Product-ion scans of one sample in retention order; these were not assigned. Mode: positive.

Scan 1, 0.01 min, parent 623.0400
289.9430 [4]
331.9539 [6]
351.9600 [6]
393.9716 [14]
413.9756 [10]
415.9742 [11]
455.9886 [16]
457.9822 [4]
475.9949 [16]
477.9893 [32]
478.9904 [4]
540.0056 [85]
541.0085 [9]
558.0171 [29]
623.0317 [100]

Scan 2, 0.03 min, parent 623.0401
269.9383 [4]
289.9424 [5]
331.9536 [6]
351.9603 [6]
393.9691 [17]
413.9772 [9]
415.9708 [10]
455.9862 [13]
475.9937 [18]
477.9899 [32]
540.0063 [84]
541.0112 [10]
558.0165 [28]
559.0229 [4]
623.0319 [100]

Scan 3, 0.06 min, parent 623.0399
331.9545 [7]
351.9629 [5]
393.9723 [16]
413.9776 [11]
415.9730 [10]
455.9878 [17]
457.9850 [4]
475.9928 [14]
477.9898 [33]
540.0060 [83]
541.0085 [11]
558.0161 [29]
623.0314 [100]

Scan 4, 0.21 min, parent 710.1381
72.0814 [50]
89.1075 [100]
90.1119 [5]
602.0226 [10]
688.0127 [5]
690.0070 [7]
708.0126 [10]

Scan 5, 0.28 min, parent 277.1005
84.0444 [8]
86.0061 [11]
97.0410 [4]
101.0174 [8]
111.0014 [37]
111.9852 [37]
114.0658 [6]
123.0549 [6]
129.9960 [12]
147.0206 [6]
155.0276 [100]
156.0340 [30]
157.0424 [20]
172.0524 [6]
174.0335 [5]
201.0330 [60]
202.0356 [5]

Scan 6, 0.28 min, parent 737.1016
114.0660 [4]
116.0709 [30]
622.0289 [100]
623.0327 [15]

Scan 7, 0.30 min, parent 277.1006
84.0440 [11]
84.0805 [5]
86.0059 [14]
97.0405 [5]
101.0173 [10]
111.0014 [44]
111.9852 [51]
114.0680 [7]
123.0575 [5]
127.0310 [6]
128.0267 [8]
129.9960 [14]
155.0266 [100]
156.0340 [33]
157.0430 [22]
174.0323 [5]
201.0327 [53]
218.0584 [8]

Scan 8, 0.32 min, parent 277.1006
84.0447 [8]
86.0062 [8]
86.9896 [6]
101.0173 [6]
111.0022 [32]
111.9857 [47]
114.0665 [4]
123.0546 [4]
129.9957 [8]
147.0214 [7]
155.0275 [100]
156.0342 [35]
157.0429 [26]
174.0357 [5]
201.0334 [86]
202.0380 [5]
218.0586 [6]

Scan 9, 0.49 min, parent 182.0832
65.0389 [5]
77.0385 [19]
91.0545 [100]
92.0587 [6]
95.0494 [28]
105.0444 [8]
107.0493 [23]
118.0656 [4]
119.0493 [16]
123.0444 [6]
136.0751 [5]

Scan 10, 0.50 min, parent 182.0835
65.0397 [4]
77.0391 [24]
91.0544 [100]
92.0578 [6]
95.0494 [28]
105.0449 [9]
107.0492 [29]
117.0579 [5]
119.0493 [18]
123.0442 [12]
136.0758 [8]

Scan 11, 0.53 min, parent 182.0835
65.0392 [7]
77.0391 [22]
91.0546 [100]
92.0580 [6]
95.0494 [24]
105.0452 [10]
107.0492 [24]
119.0494 [14]
123.0445 [6]
136.0760 [7]

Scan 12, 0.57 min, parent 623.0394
289.9429 [4]
331.9544 [6]
351.9598 [5]
393.9718 [14]
413.9775 [9]
415.9726 [9]
455.9887 [15]
457.9816 [6]
475.9942 [14]
477.9896 [30]
540.0062 [85]
541.0082 [11]
558.0175 [27]
623.0314 [100]

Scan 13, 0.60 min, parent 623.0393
289.9433 [4]
331.9540 [7]
351.9594 [5]
393.9701 [14]
413.9773 [9]
415.9735 [13]
455.9880 [14]
457.9834 [5]
475.9953 [18]
477.9902 [33]
540.0070 [86]
541.0093 [8]
558.0180 [28]
559.0209 [4]
623.0314 [100]

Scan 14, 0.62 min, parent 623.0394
289.9440 [4]
331.9531 [7]
351.9594 [5]
393.9719 [17]
395.9678 [4]
413.9773 [11]
415.9735 [10]
455.9890 [15]
457.9804 [4]
475.9933 [15]
477.9880 [32]
540.0063 [87]
541.0078 [9]
558.0172 [28]
623.0314 [100]

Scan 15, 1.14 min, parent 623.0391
289.9460 [4]
331.9556 [8]
351.9604 [6]
353.9554 [4]
393.9709 [15]
413.9760 [9]
415.9743 [12]
455.9880 [16]
457.9799 [4]
475.9940 [17]
477.9895 [33]
540.0062 [89]
541.0089 [9]
558.0187 [24]
623.0319 [100]

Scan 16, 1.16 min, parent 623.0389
331.9530 [8]
351.9605 [5]
353.9584 [4]
393.9704 [15]
413.9782 [8]
415.9752 [11]
455.9879 [15]
457.9816 [5]
475.9958 [17]
477.9901 [33]
540.0065 [88]
541.0110 [13]
558.0165 [30]
559.0185 [4]
623.0325 [100]

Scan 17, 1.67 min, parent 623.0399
269.9361 [4]
289.9429 [4]
331.9517 [8]
351.9619 [4]
393.9712 [14]
413.9767 [12]
415.9722 [9]
455.9868 [14]
475.9946 [16]
477.9886 [26]
540.0052 [83]
541.0062 [8]
558.0187 [26]
623.0306 [100]

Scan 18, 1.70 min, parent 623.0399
289.9416 [5]
331.9543 [11]
351.9593 [7]
393.9713 [19]
395.9656 [5]
413.9758 [9]
415.9712 [15]
455.9874 [17]
457.9831 [6]
475.9935 [17]
477.9914 [36]
478.9841 [4]
540.0069 [100]
541.0089 [11]
558.0175 [36]

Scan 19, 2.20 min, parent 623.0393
289.9433 [4]
331.9543 [10]
351.9593 [7]
393.9716 [18]
413.9762 [10]
415.9718 [13]
455.9865 [18]
457.9862 [5]
475.9944 [20]
477.9897 [36]
540.0064 [94]
541.0092 [10]
558.0182 [26]
623.0332 [100]

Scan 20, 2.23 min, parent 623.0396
331.9557 [9]
351.9633 [7]
353.9564 [4]
393.9696 [17]
413.9768 [8]
415.9713 [11]
455.9867 [16]
457.9856 [5]
475.9940 [15]
477.9904 [36]
540.0062 [99]
541.0046 [9]
558.0162 [28]
623.0314 [100]

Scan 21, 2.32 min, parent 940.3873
126.0556 [5]
138.0562 [6]
168.0646 [6]
186.0762 [13]
204.0871 [100]
205.0909 [16]
366.1365 [11]

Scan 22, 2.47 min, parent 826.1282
188.0707 [32]
205.0963 [21]
622.0287 [100]
623.0288 [17]

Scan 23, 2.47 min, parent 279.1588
91.0539 [6]
106.0428 [9]
119.0516 [5]
136.0759 [7]
147.0656 [9]
174.0768 [100]
191.0948 [41]
192.0900 [4]
218.1035 [40]
236.1184 [5]
262.1307 [48]

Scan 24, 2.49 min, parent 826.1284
188.0709 [30]
189.0746 [4]
205.0979 [19]
622.0284 [100]
623.0323 [18]

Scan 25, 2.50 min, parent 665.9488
98.0588 [5]
126.0544 [19]
138.0549 [32]
144.0645 [5]
168.0668 [14]
186.0761 [30]
204.0863 [100]
205.0886 [13]
250.0745 [4]
274.0960 [5]
347.1951 [5]
366.1422 [14]
455.2163 [5]
485.0886 [5]
550.2818 [7]
569.2156 [6]
622.0285 [48]
623.0282 [5]

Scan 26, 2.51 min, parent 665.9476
84.0444 [7]
126.0555 [24]
127.0576 [4]
138.0556 [26]
144.0640 [10]
168.0657 [19]
186.0761 [12]
204.0868 [100]
205.0853 [8]
206.0882 [5]
330.1635 [4]
347.2005 [4]
366.1433 [9]
367.1353 [4]
452.8637 [4]
622.0295 [61]
623.0149 [8]

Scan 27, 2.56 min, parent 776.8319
204.0881 [14]
215.0511 [9]
256.0835 [12]
274.0924 [100]
275.0969 [9]
292.1044 [37]
311.1176 [6]
314.0800 [5]
354.1321 [5]
516.2637 [14]
605.3113 [38]
606.3123 [11]
609.2669 [6]
622.0361 [4]
644.0106 [5]
657.2347 [11]

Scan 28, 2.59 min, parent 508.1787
303.0921 [5]
314.1305 [100]
315.1367 [28]
332.1388 [62]
333.1433 [22]
474.7021 [5]
508.1786 [5]

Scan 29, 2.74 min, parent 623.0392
289.9434 [5]
291.9373 [4]
331.9550 [9]
351.9594 [5]
353.9560 [5]
393.9705 [15]
413.9779 [9]
415.9723 [10]
455.9888 [16]
457.9856 [7]
475.9961 [16]
477.9896 [38]
540.0065 [100]
541.0100 [14]
558.0190 [30]
559.0183 [4]
623.0325 [99]

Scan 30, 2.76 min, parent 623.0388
331.9550 [6]
351.9601 [6]
353.9548 [5]
393.9716 [14]
413.9777 [10]
415.9741 [10]
455.9876 [17]
457.9853 [5]
475.9934 [18]
477.9896 [35]
540.0058 [100]
541.0082 [10]
558.0174 [28]
623.0324 [93]

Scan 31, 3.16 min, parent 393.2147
64.9804 [5]
70.0644 [5]
100.9704 [6]
102.0565 [5]
149.0236 [4]
170.0559 [6]
216.0866 [19]
217.0907 [6]
231.1133 [6]
240.0814 [4]
341.8564 [5]
393.2094 [100]

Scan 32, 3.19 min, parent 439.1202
204.0311 [6]
205.0387 [4]
217.0824 [4]
245.0721 [64]
246.0409 [4]
246.0743 [18]
247.0477 [4]
263.0822 [21]
264.0847 [4]
287.0833 [18]
421.1048 [100]
422.1111 [20]
423.1113 [6]
439.1138 [43]

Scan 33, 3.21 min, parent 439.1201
70.0678 [7]
204.0361 [4]
217.0789 [8]
233.0376 [6]
245.0723 [52]
246.0464 [6]
246.0766 [9]
249.1693 [4]
263.0810 [18]
264.0899 [4]
287.0853 [7]
305.0897 [8]
421.1036 [100]
422.1045 [17]
423.1150 [5]
439.1142 [65]

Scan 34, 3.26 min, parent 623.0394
125.9908 [5]
289.9438 [5]
331.9542 [9]
351.9599 [7]
393.9710 [19]
413.9742 [14]
415.9731 [12]
455.9874 [19]
457.9857 [5]
475.9921 [20]
477.9902 [36]
540.0061 [100]
541.0088 [12]
558.0160 [35]
623.0312 [96]

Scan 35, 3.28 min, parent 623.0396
289.9424 [6]
331.9548 [8]
351.9631 [5]
353.9554 [5]
393.9703 [17]
413.9786 [11]
415.9731 [12]
455.9879 [20]
457.9856 [6]
475.9937 [19]
477.9893 [36]
478.9889 [5]
540.0077 [96]
541.0069 [12]
558.0173 [32]
623.0314 [100]

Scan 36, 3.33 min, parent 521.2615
201.1065 [3]
279.1259 [5]
521.2584 [100]

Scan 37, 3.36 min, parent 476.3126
89.0605 [100]
133.0892 [80]
148.0070 [48]
332.1346 [25]

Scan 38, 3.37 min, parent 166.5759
70.0663 [9]
84.9599 [15]
107.0291 [15]
109.0448 [22]
114.0324 [10]
116.0484 [11]
124.0901 [6]
128.0493 [27]
129.0440 [6]
134.0410 [9]
135.0479 [40]
136.0554 [100]
137.0577 [10]
148.0559 [52]
149.0484 [8]
154.0641 [9]
155.0606 [55]
158.0406 [10]
160.0443 [11]
161.0288 [19]
161.0489 [12]
163.0670 [72]

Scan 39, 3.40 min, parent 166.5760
83.0284 [8]
84.9589 [17]
98.0198 [7]
109.0437 [12]
116.0505 [19]
128.0528 [12]
129.0454 [8]
132.0255 [12]
133.0348 [9]
135.0471 [31]
136.0555 [100]
147.0298 [6]
148.0293 [5]
148.0556 [67]
149.0527 [6]
155.0609 [40]
156.0661 [6]
160.0422 [11]
161.0301 [15]
161.0498 [13]
162.0556 [7]
163.0667 [51]

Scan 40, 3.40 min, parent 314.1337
203.0645 [4]
231.0571 [100]
232.0609 [12]
294.1224 [5]

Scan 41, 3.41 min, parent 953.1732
314.1273 [6]
332.1408 [100]
333.1451 [17]
622.0297 [13]

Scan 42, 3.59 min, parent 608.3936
89.0586 [36]
133.0874 [33]
169.1330 [30]
177.1156 [19]
197.1278 [74]
213.1233 [100]
214.1237 [21]
296.2004 [32]
297.1948 [28]
367.2773 [19]
444.4659 [19]
591.3593 [21]
592.3800 [31]

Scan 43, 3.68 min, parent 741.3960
683.2772 [5]
741.3909 [100]

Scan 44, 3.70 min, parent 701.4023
269.1198 [5]
403.4175 [5]
644.0160 [6]
645.2302 [5]
698.3679 [11]
701.3934 [100]

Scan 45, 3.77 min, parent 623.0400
289.9472 [6]
331.9536 [8]
351.9603 [6]
393.9699 [17]
413.9752 [13]
415.9727 [12]
455.9893 [17]
457.9848 [6]
475.9959 [18]
477.9903 [36]
540.0074 [92]
541.0084 [14]
558.0176 [32]
559.0190 [5]
623.0328 [100]

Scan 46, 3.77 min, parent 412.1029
231.0569 [15]
314.1305 [100]
315.1334 [20]
332.1414 [55]
333.1429 [11]

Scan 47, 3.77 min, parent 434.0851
272.0834 [13]
354.1237 [21]
355.1260 [6]
416.0690 [100]
417.0716 [18]
418.0621 [4]
434.0792 [35]

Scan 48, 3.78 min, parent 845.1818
332.1418 [11]
354.1228 [100]
355.1279 [19]
434.0809 [31]
685.2464 [8]

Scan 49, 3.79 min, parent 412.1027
231.0572 [25]
314.1301 [100]
315.1329 [18]
332.1408 [52]
333.1427 [12]

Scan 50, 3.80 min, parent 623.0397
331.9564 [5]
351.9622 [5]
393.9697 [10]
413.9771 [8]
415.9736 [8]
455.9867 [9]
475.9948 [12]
477.9890 [25]
540.0060 [79]
541.0119 [9]
558.0189 [22]
623.0321 [100]

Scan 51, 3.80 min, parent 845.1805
332.1405 [14]
354.1232 [100]
355.1251 [32]
434.0819 [31]
435.0778 [6]
599.0460 [5]
685.2685 [7]
707.2294 [6]

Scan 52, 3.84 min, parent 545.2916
89.0593 [5]
133.0857 [5]
267.1206 [7]
424.0699 [5]
434.0731 [8]
438.2497 [5]
443.4904 [5]
463.1344 [5]
468.0688 [5]
542.2731 [19]
542.7745 [5]
545.2871 [100]

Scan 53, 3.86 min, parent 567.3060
89.0559 [16]
177.1128 [14]
275.0914 [14]
305.1641 [13]
339.1347 [14]
339.1733 [100]
359.2311 [15]
452.2558 [20]
564.2875 [52]
564.7986 [45]
565.2939 [30]

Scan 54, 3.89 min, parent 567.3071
89.0589 [6]
137.0592 [5]
195.1303 [6]
271.0602 [100]
272.0646 [23]
276.1048 [4]
339.1640 [5]
339.1951 [10]
390.2291 [4]
419.2387 [5]
564.2922 [18]
564.7858 [8]
565.3002 [7]

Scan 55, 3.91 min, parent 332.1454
142.0635 [4]
162.0564 [4]
176.0730 [5]
189.0462 [7]
190.0549 [5]
191.0611 [5]
203.0621 [25]
204.0685 [12]
205.0739 [12]
217.0407 [10]
230.0463 [4]
231.0572 [100]
231.0917 [5]
232.0602 [21]
245.1102 [23]
246.1175 [5]
288.1493 [14]
294.1207 [6]
314.1298 [66]
315.1412 [10]
316.1139 [4]
332.1415 [23]

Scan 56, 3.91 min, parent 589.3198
133.0844 [9]
181.0851 [3]
261.1303 [5]
283.1743 [3]
290.1021 [4]
341.6761 [4]
369.1508 [4]
414.1043 [4]
437.0290 [4]
483.3838 [3]
525.3080 [4]
579.2868 [3]
580.0262 [5]
586.0476 [5]
586.3111 [20]
586.8007 [6]
589.3127 [100]

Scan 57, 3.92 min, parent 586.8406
111.0428 [45]
133.0866 [62]
151.0961 [41]
177.1202 [39]
221.1398 [49]
263.1402 [48]
287.1485 [36]
349.1824 [41]
393.2038 [45]
536.5796 [39]
558.0183 [100]
559.0261 [43]

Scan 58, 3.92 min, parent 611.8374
71.0482 [6]
85.0286 [8]
129.0559 [11]
147.0654 [15]
177.1132 [6]
195.0288 [5]
221.1052 [5]
221.1380 [5]
263.0611 [10]
281.0705 [8]
301.0753 [11]
303.0874 [100]
304.0886 [31]
327.2035 [6]
369.0992 [6]
608.3174 [5]
608.8215 [6]

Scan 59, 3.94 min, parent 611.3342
89.0588 [21]
175.0923 [14]
177.0531 [12]
177.1115 [36]
263.0491 [14]
303.0855 [100]
304.0898 [15]
331.1781 [30]
463.1378 [13]
553.0995 [11]
557.5662 [12]
608.3094 [28]
608.8157 [18]
609.1756 [15]
609.3208 [21]

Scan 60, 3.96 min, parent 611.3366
87.0434 [21]
89.0598 [36]
133.0864 [100]
151.0962 [22]
177.1111 [38]
206.1230 [24]
239.1457 [22]
261.1378 [27]
287.1384 [22]
301.0684 [40]
303.0860 [74]
331.1793 [29]
371.2323 [26]
481.2627 [37]
529.7024 [21]
608.3176 [72]
608.8269 [52]
609.3138 [35]

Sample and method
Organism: Homo sapiens
Acquired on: maXis
Clinical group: Crohn's disease
Material: feces
Dataset: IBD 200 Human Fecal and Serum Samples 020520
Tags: human, fecal, IBD
Repository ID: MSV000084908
